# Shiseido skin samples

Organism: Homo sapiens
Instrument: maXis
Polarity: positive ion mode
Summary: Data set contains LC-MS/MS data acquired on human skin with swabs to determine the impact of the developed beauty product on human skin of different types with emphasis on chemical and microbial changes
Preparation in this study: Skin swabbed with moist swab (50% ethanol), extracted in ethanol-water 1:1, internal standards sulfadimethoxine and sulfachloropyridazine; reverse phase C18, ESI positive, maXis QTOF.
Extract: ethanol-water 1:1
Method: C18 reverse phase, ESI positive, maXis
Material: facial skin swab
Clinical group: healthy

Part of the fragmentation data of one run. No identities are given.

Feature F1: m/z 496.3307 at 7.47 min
# 50-100%
496.3298
# 15-50%
133.0886,381.2832,494.8124
# 0-15%
117.0926,125.0616,177.1121,271.1482,281.0936,292.8708,317.1415,322.8864,329.2254,340.2684,371.2321,382.2755,423.2837,435.3065,442.2111,451.8288,452.2547,458.3233,466.7959,493.3161,493.8322,494.3198,494.3480,494.4203

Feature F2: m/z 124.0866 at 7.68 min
# 50-100%
124.0865
# 0-15%
107.0599

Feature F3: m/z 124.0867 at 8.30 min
# 50-100%
124.0865
# 0-15%
83.0543

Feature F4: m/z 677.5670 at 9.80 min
# 50-100%
677.5652
# 0-15%
117.0909,175.9532,226.9479,266.8693,311.3147,312.3034,326.9096,362.9319,395.3502,401.8419,430.8157,432.8803,437.2415,466.2975,475.0109,482.3900,503.3141,544.9698,566.7722,577.3182,583.3824,587.4157,594.8431,613.7158,616.7166,675.5402,675.5881
